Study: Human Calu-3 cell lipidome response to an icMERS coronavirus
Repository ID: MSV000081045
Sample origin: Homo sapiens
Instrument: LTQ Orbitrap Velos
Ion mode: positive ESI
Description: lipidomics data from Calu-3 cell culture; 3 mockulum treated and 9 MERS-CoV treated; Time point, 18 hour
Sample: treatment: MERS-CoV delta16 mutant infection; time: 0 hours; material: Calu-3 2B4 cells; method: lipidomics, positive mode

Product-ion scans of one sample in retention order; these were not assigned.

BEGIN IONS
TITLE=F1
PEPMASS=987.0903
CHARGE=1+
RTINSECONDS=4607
987.0807 100
970.0312 53
968.9968 36
952.0754 4
951.1724 4
929.8882 3
927.0267 13
924.9840 5
902.7950 4
880.6995 4
867.2100 3
824.8448 6
795.8860 4
772.9294 3
730.5442 5
713.7474 3
705.5933 3
687.7649 22
685.7231 8
631.7146 5
603.6636 11
575.4574 4
END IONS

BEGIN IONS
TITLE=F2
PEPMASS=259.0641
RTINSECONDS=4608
254.0961 8
242.1603 73
241.1024 100
240.2336 38
231.1974 21
217.0188 77
216.1107 20
215.1520 20
213.2082 17
203.1918 12
202.0863 11
201.1306 20
199.1103 40
181.1077 15
176.9721 9
161.0800 13
159.0674 16
139.1639 9
138.0394 10
137.0956 8
135.1228 9
115.1307 8
END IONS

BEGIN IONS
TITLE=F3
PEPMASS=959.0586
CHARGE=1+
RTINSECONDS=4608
959.0623 100
941.0589 6
659.5953 6
649.3418 2
646.7191 9
603.5377 3
576.9690 2
576.4874 2
494.8315 2
262.2612 2
178.9901 2
170.9321 2
123.1175 2
112.8830 1
108.9734 2
END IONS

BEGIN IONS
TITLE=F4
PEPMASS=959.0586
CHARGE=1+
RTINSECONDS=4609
942.1280 100
941.2142 72
923.1453 9
915.0688 8
900.9835 37
899.9174 19
898.9426 22
874.6122 10
873.7328 14
835.7415 12
812.8383 9
797.8118 7
675.7238 8
659.8369 26
647.8966 7
646.9210 9
631.8469 11
628.7040 7
603.7207 12
577.6845 11
576.6028 13
575.6986 9
END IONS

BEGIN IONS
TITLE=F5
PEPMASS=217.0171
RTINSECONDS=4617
200.1233 5
199.1656 43
198.2079 6
189.2036 7
175.2184 12
174.1333 4
173.1446 28
161.1960 4
159.1074 3
158.0632 8
157.0959 100
155.0282 33
115.0074 8
114.1090 4
111.0383 5
END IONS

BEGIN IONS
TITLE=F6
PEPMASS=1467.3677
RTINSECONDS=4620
1459.0935 40
1450.6797 52
1449.5720 100
1426.0573 24
1423.2694 26
1407.4188 84
1382.3409 29
1340.2131 28
1334.7328 24
1326.4124 39
1273.5139 22
1214.1261 24
1137.4082 22
924.0443 34
878.6293 31
877.6206 36
875.5188 56
864.4591 29
863.7076 43
637.9291 24
604.6241 29
603.7052 27
END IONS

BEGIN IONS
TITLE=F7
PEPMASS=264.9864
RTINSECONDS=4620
264.9867 30
241.9880 4
224.9787 6
223.9781 35
222.9766 100
221.9926 11
END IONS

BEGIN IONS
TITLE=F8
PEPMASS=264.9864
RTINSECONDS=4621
248.2280 9
247.1998 100
246.1841 15
237.2377 6
229.2112 6
223.2268 10
222.1615 8
221.1976 4
219.1906 11
209.1091 7
207.1340 13
205.1376 12
204.1800 5
191.2030 9
181.0444 7
177.2076 7
151.9868 4
151.1560 6
137.1598 5
135.1023 6
123.0985 6
109.1207 7
END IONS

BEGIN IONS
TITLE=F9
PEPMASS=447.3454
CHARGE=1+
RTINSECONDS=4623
429.3658 7
307.1906 43
289.1310 100
148.9489 10
141.0639 86
99.0350 25
85.0447 27
END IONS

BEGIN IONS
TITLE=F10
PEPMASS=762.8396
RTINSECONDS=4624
356.3888 100
186.0778 6
185.0770 16
184.0734 88
100.1119 7
END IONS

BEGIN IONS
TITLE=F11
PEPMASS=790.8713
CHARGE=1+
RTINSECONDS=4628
790.8795 8
649.5170 13
338.3782 10
300.3263 100
186.0782 3
185.0771 8
184.0734 46
164.0084 4
128.1071 5
END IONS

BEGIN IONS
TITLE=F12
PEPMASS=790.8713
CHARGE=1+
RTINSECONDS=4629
773.8064 3
772.7534 4
747.5303 7
731.6025 5
663.5043 4
650.6851 3
649.6440 11
605.6000 10
300.2975 100
183.9740 4
END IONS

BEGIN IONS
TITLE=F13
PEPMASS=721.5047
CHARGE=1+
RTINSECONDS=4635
704.7969 26
703.6902 100
702.7170 34
685.6285 13
677.3984 15
663.5052 26
662.4520 13
661.5143 51
660.7160 17
647.5247 14
639.2646 16
637.3366 13
633.5894 17
597.5870 18
580.5772 19
550.7844 22
549.6884 13
548.7318 29
525.7766 13
520.6635 42
338.2163 15
184.0023 78
END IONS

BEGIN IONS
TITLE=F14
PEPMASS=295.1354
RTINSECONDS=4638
278.3083 7
277.2509 100
276.3083 11
267.2268 6
259.2904 8
253.2005 12
252.1823 7
251.2632 5
239.2746 5
237.1069 30
236.2850 5
235.1576 26
233.1859 4
221.2125 8
217.1538 4
207.1836 8
179.1428 11
177.0659 5
165.1759 5
149.1343 4
137.1027 4
123.0848 8
END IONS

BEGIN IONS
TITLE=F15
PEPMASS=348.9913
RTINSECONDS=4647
340.3219 6
331.3274 100
330.3420 19
321.2472 6
313.2737 11
307.2128 12
306.3387 5
304.3584 6
291.2048 23
290.1799 9
289.2723 31
285.1711 9
279.3313 5
267.0495 12
263.2564 6
261.3080 6
251.3083 6
233.2441 8
187.0672 6
179.1889 4
137.1199 5
95.1094 6
END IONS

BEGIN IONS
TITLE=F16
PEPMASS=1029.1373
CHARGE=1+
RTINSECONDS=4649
1029.1293 100
1012.1308 46
1011.0105 32
998.7396 4
993.9088 3
992.4899 4
984.9903 6
971.8685 3
971.1599 5
969.7156 9
968.7961 11
967.7749 3
952.9634 3
951.5181 5
946.1901 3
944.4789 5
943.6036 4
911.8053 5
885.8154 3
881.9106 3
871.0775 3
801.4935 4
END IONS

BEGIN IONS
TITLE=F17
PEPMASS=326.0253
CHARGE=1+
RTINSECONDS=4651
267.9937 9
267.0097 32
266.9860 100
266.0057 21
249.9742 17
233.0361 11
229.1011 3
224.9791 63
223.9948 35
197.0782 3
183.0232 4
174.9919 4
153.0699 7
141.9965 5
98.9839 19
END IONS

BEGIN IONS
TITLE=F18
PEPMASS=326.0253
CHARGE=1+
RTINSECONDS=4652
310.1909 15
309.2783 38
308.3074 18
291.2982 8
285.1324 8
284.2203 5
283.2205 5
269.0551 12
268.2122 5
267.0902 100
266.0758 9
253.2302 8
251.0176 29
245.0290 7
239.1703 5
221.1949 4
197.1209 12
183.0396 6
177.1396 4
175.0019 8
137.0497 6
133.0249 6
END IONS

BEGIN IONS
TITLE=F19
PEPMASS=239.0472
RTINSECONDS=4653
222.1850 6
197.0408 27
196.1694 4
196.0396 61
195.0363 26
182.1540 13
180.9950 49
180.0110 8
179.0270 34
163.9685 5
162.0005 37
156.0111 10
139.9685 5
139.1118 3
138.9844 13
138.0005 100
134.9786 5
120.9738 5
117.9713 43
116.9680 99
END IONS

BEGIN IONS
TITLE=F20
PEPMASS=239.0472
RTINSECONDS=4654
222.1837 7
221.1517 23
220.1068 4
197.0042 26
195.9887 100
195.0164 39
182.1044 7
181.0775 4
178.9742 79
178.0068 5
END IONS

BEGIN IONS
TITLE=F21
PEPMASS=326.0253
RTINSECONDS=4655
309.1166 19
308.2039 74
307.2077 73
291.2480 8
290.2439 11
289.2218 11
284.2375 8
283.1666 6
281.2238 9
268.0863 23
267.1111 43
266.0307 100
265.2734 26
263.1785 8
251.1824 12
241.0344 8
238.1758 6
212.2145 6
210.1072 5
193.1487 7
181.0462 12
123.0403 5
END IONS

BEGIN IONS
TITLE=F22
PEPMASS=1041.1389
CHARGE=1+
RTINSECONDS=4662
1024.0562 80
1023.0931 100
1006.1133 15
1005.2987 8
997.9138 8
996.9282 17
988.7363 13
983.1935 20
981.9104 12
981.1053 51
966.9761 9
959.8268 9
956.4039 61
938.6980 14
922.9533 11
898.3718 11
879.7353 16
879.1150 12
854.8038 9
852.9374 9
840.9833 10
769.7147 17
END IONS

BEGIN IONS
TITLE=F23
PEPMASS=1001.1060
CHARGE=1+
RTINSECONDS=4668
984.7905 13
984.0023 86
982.8751 100
966.2671 16
943.2253 42
941.8131 40
941.0314 57
938.8769 22
937.9777 24
919.3652 15
916.3936 42
896.0469 14
882.1224 12
867.7676 18
854.9747 23
838.7573 14
837.7305 15
727.7758 12
715.7781 16
643.8409 14
504.5589 13
253.1752 12
END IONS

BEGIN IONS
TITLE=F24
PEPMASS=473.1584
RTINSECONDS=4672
457.1730 4
417.2191 100
399.2050 5
385.2214 4
361.1572 30
327.1738 3
325.1605 4
267.1196 5
237.0829 59
195.0361 90
116.9678 8
104.9921 15
103.0751 11
END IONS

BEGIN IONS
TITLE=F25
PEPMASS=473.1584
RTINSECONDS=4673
456.1856 8
455.3833 21
454.4854 6
431.3347 4
427.2013 3
417.2285 57
415.2677 11
414.2258 3
413.4344 8
412.7757 3
237.0138 100
195.0295 8
END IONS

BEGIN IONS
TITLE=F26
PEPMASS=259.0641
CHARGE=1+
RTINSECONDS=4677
242.1836 75
241.0954 100
240.1687 51
230.1333 11
224.1328 6
223.2825 34
217.0968 86
216.2062 18
215.1869 17
213.2008 9
201.2317 18
200.0650 12
199.2032 46
195.2104 9
185.8112 8
181.0839 7
177.0583 9
159.1257 10
156.9482 40
137.0739 6
123.0959 15
122.0693 6
END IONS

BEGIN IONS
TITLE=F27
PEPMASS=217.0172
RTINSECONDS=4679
200.0250 7
199.1298 40
198.2210 12
189.0965 8
185.0843 3
180.0958 4
175.9522 6
175.0060 13
173.1055 43
171.2077 5
161.1093 7
159.0813 3
157.8691 13
157.0050 100
155.0209 24
143.1813 3
129.0289 5
114.9729 9
114.1211 3
111.0437 5
59.0577 26
END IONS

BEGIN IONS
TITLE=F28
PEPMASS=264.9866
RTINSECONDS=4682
264.9872 80
224.9793 4
223.9785 31
222.9771 100
221.9929 9
207.0033 3
END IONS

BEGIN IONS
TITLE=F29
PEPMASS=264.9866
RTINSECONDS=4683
247.2996 100
246.2361 24
223.2671 10
222.2500 4
221.0943 6
209.1315 8
207.0920 16
206.1630 5
205.1688 23
204.0454 11
191.1621 11
181.2011 17
169.1006 4
153.1272 6
151.1310 5
149.1184 7
137.1100 8
123.1502 6
121.1537 5
109.0464 5
105.0469 10
81.0660 5
END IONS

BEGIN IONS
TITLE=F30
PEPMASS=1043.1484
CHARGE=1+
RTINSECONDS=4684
1026.1102 93
1025.1432 100
1023.2745 17
1008.0494 24
1007.0828 22
1000.4358 23
998.2853 23
997.3398 17
985.7801 17
985.1202 37
983.9945 18
983.1604 87
982.1570 16
961.5963 27
958.5392 79
936.9904 17
903.7313 17
897.7988 18
881.7263 35
880.8915 59
770.7655 33
743.8610 15
END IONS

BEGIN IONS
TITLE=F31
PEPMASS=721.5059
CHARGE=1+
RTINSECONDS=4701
704.7348 42
703.7599 100
702.7284 42
685.6497 35
677.6589 12
664.7537 18
663.6154 32
662.8398 14
661.7289 68
661.0305 32
650.7739 14
639.1392 17
636.5115 30
632.5056 14
597.7252 26
597.0085 23
595.6465 17
580.6366 47
539.2161 14
537.6718 13
473.4370 13
183.9683 75
END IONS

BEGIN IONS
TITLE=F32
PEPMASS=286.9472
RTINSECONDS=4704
270.1438 11
269.1297 37
268.1746 15
255.1717 4
251.1846 3
245.0456 13
244.0306 5
243.0866 4
228.9245 14
228.1292 7
227.1206 17
226.2278 5
213.0789 4
212.0410 4
211.0994 3
205.0224 17
203.0948 4
177.1220 6
163.2065 3
154.9714 9
104.9472 100
95.0078 5
END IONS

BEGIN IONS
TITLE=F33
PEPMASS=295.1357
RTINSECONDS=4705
278.2492 8
277.1766 100
276.2863 5
267.2441 7
259.1136 9
253.2641 8
252.1873 5
249.1985 11
239.1019 4
237.0845 23
236.1083 8
235.1217 22
223.1252 4
221.1668 10
207.1281 5
195.1527 5
179.0558 15
177.1098 5
167.1380 5
159.1838 5
139.0814 4
123.0896 5
END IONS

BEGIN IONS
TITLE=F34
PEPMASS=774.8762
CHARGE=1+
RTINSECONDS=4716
774.8791 100
184.0737 2
END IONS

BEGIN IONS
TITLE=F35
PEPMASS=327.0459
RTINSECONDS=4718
267.9930 9
267.0091 36
266.9859 100
266.0054 24
249.9743 12
233.0354 3
224.9792 39
223.9948 22
197.0787 3
183.0231 6
174.9922 6
141.9961 3
98.9840 14
END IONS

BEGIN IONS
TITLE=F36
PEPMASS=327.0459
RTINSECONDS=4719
310.3455 13
309.2272 47
308.2578 17
291.3374 7
285.1574 12
283.1913 6
269.0613 11
268.1941 9
267.0318 100
266.0941 9
253.1533 11
250.9878 49
245.0683 6
239.1729 5
197.1376 14
183.0352 7
181.1273 5
177.1223 5
174.9539 9
165.1197 6
137.0484 6
133.0235 6
END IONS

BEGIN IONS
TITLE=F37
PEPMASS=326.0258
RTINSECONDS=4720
266.9897 100
266.0061 45
265.0047 3
224.9791 18
223.9784 5
END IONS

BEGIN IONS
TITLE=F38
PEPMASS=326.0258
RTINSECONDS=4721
309.1579 32
308.2235 67
307.2691 71
291.2841 10
290.2651 16
289.3344 7
284.3279 10
283.3119 6
282.1852 9
281.3536 7
268.0756 6
267.0886 33
266.0952 100
265.1471 29
263.2424 9
251.2293 8
211.0278 6
193.0736 7
183.2277 6
182.1177 6
181.0563 13
180.1860 6
END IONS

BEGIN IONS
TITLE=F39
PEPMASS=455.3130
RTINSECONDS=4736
446.8575 7
438.4002 32
437.4241 100
436.3888 12
419.2775 13
411.1374 10
397.2861 32
395.1982 59
381.2531 9
373.0463 33
371.1743 9
370.1119 9
369.0571 8
367.1911 14
359.1595 7
337.3084 6
325.2246 14
315.2833 16
307.3160 9
300.3007 7
267.1128 7
209.1084 8
END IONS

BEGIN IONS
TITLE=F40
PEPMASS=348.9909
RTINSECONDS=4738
332.3368 11
331.2692 100
330.2253 18
313.2798 16
307.1713 7
306.2022 10
305.2808 10
302.3286 5
291.1468 28
289.2117 30
277.2114 6
273.1106 5
267.1020 13
265.2074 7
261.2320 8
247.0990 11
233.0538 5
219.2204 5
201.2221 6
195.1066 8
179.1780 6
163.1896 5
END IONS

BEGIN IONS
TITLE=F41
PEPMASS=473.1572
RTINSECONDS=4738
457.1735 8
455.3844 3
449.2122 3
417.2192 100
361.1574 36
325.1649 4
305.0942 4
296.9427 7
267.1229 4
253.1414 4
237.0829 60
223.0463 4
195.0361 95
184.9853 4
116.9680 10
110.1109 4
108.8988 3
104.9922 13
103.0752 12
END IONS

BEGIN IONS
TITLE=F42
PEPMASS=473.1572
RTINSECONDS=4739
456.3628 9
455.3675 26
454.4301 7
437.4797 4
431.2841 3
417.2467 70
415.1489 4
414.3244 4
413.2259 12
399.3333 3
391.0831 3
385.3141 3
325.0316 4
287.0958 3
237.0497 100
195.0071 12
END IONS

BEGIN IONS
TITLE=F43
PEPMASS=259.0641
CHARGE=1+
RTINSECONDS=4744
242.1862 32
241.1163 100
240.2517 36
231.2402 11
223.2145 26
216.9965 82
215.1517 20
213.1943 9
212.1707 8
203.2242 13
202.1044 10
201.0659 20
199.0321 52
185.2168 8
184.1463 8
177.0195 30
175.1121 13
156.9755 40
137.1609 8
135.1256 11
133.0132 9
109.0844 8
END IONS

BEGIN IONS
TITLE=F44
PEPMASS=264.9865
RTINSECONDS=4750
248.0554 7
247.1882 100
246.1608 23
229.1809 8
223.1435 9
222.0679 7
221.2140 7
219.2016 9
209.2073 6
208.1910 7
207.1568 25
206.1704 9
205.0455 18
204.2142 6
193.2102 5
191.1967 6
181.0555 15
177.0877 9
137.0352 8
127.1628 5
123.1048 8
105.0619 6
END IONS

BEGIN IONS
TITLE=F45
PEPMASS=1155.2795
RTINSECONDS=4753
1151.3474 62
1138.7852 17
1138.1725 34
1137.1488 100
1134.3887 17
1119.1215 27
1111.5559 20
1099.3002 25
1097.1606 45
1095.9030 70
1095.1461 21
1081.0496 26
1078.1776 19
1073.5894 35
1070.6663 37
1041.7468 18
1039.2365 24
1035.2054 25
946.2115 16
881.6647 23
448.9674 17
427.3113 21
END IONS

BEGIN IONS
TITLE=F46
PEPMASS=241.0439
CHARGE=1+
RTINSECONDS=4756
199.0348 5
187.0038 6
182.9918 51
182.0081 9
181.9791 46
181.1700 7
181.0239 40
180.9947 10
177.0084 10
165.9652 6
163.9974 38
163.9685 18
162.9925 3
162.9860 3
158.0078 11
141.9653 5
140.9813 14
139.9973 100
139.9685 26
122.9703 4
END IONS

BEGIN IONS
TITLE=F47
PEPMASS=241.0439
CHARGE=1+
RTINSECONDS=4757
223.1866 25
222.1555 6
205.2526 5
199.1412 8
183.0230 4
181.9661 34
181.0214 100
180.0846 6
END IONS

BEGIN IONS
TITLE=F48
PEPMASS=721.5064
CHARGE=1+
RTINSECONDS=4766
704.6739 44
703.6465 100
702.9054 50
689.5131 14
685.6620 20
665.6555 15
663.6499 32
662.4008 16
661.5515 72
660.8322 22
645.6316 14
639.4222 20
637.2453 27
636.0930 24
633.6270 17
615.6760 15
597.5577 25
591.3678 12
580.6954 29
575.5640 15
483.4680 12
184.0088 83
END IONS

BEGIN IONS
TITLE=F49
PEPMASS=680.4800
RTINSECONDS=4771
663.4815 60
662.6223 100
661.9404 72
644.4807 9
638.5815 8
637.8364 5
635.5380 5
624.4545 33
623.4818 10
622.6841 24
621.9449 6
621.3185 18
620.4240 21
609.5554 6
598.2755 5
595.0381 16
561.7585 6
553.4861 6
535.4661 7
531.5494 5
421.0189 7
357.3000 6
END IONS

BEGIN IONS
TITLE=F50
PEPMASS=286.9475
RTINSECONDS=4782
177.0672 11
104.9921 100
END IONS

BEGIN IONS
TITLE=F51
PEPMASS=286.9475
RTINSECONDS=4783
277.2800 4
270.2326 15
269.1483 40
268.2162 9
259.1533 7
251.1997 5
246.0247 4
245.1413 11
243.9415 14
241.0691 9
231.2130 7
228.9555 16
228.1269 4
227.0667 23
226.0547 7
225.1209 7
213.1103 5
209.1326 6
204.9832 18
203.0859 4
177.1464 12
104.9195 100
END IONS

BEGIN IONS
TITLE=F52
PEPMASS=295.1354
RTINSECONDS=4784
278.2380 17
277.2655 100
276.2796 8
267.2480 4
259.1865 15
253.2244 11
251.2535 6
249.2258 9
239.1557 6
237.1018 24
236.1121 11
235.1313 27
231.2188 4
221.1835 8
207.1157 5
203.1843 4
180.9094 7
179.0661 17
177.1180 6
149.1541 6
137.0624 4
123.1017 5
END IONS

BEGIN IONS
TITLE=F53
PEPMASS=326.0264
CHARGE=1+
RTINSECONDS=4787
267.9935 7
267.0115 18
266.9871 100
266.0060 17
251.0466 6
249.9745 15
233.0360 16
229.1013 5
224.9791 75
223.9948 32
215.0259 3
183.0234 4
153.0699 10
141.9963 5
98.9840 14
END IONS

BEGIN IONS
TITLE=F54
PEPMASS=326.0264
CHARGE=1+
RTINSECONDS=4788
310.3250 10
309.3176 50
308.2638 17
291.2882 8
285.1295 16
283.1229 5
282.1928 5
269.1285 12
268.0817 5
267.0531 100
266.1667 11
253.0840 14
250.9503 54
245.0602 10
239.2537 6
197.0627 20
195.1812 6
183.0801 11
174.9638 5
164.0196 7
136.9638 11
133.0340 10
END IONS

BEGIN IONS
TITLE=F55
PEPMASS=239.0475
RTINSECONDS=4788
197.0404 36
196.0397 100
195.0362 44
182.1542 6
180.9951 30
180.0112 4
179.0271 70
162.0006 22
156.0110 4
138.0005 45
117.9713 17
116.9680 40
END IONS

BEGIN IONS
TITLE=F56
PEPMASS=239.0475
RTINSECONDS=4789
222.2281 6
221.1749 24
220.1006 3
197.0518 29
196.0373 92
195.0513 45
182.1317 7
181.1328 5
179.0719 100
133.0129 3
END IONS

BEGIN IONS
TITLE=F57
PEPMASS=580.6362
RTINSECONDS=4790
563.6617 66
562.6707 100
545.4307 3
544.5831 4
538.3648 4
537.2803 3
536.4965 4
525.2776 4
523.2823 8
522.3394 10
521.3861 10
520.5201 9
519.6646 4
499.2893 6
498.3998 3
496.0694 4
495.1986 7
449.3691 3
325.3940 8
324.3634 17
296.3169 18
268.2480 5
END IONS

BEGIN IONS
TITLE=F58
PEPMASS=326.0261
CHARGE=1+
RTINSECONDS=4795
266.9896 100
266.0061 42
265.0051 3
224.9791 45
223.9783 10
222.9937 4
END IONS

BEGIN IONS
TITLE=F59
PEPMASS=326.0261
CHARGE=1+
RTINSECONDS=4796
309.2867 18
308.2856 56
307.3211 60
298.2982 8
293.3502 6
291.2774 8
289.3386 11
284.3025 8
279.3020 6
268.1394 15
267.0503 39
266.0440 100
265.1806 18
264.2150 6
253.2998 5
252.2093 6
251.1284 7
238.2899 7
237.2095 5
193.0611 6
183.0866 5
181.1298 10
END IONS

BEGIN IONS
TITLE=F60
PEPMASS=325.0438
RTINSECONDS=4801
308.2757 10
307.2548 100
306.2202 28
296.1098 4
289.2515 18
283.1866 8
279.2631 9
269.2072 4
267.1596 24
266.1386 18
265.0528 70
264.1997 10
263.2073 5
251.2428 11
247.2741 4
243.1519 7
237.2472 7
207.2134 6
181.0820 11
179.1667 4
137.1116 6
123.0915 4
END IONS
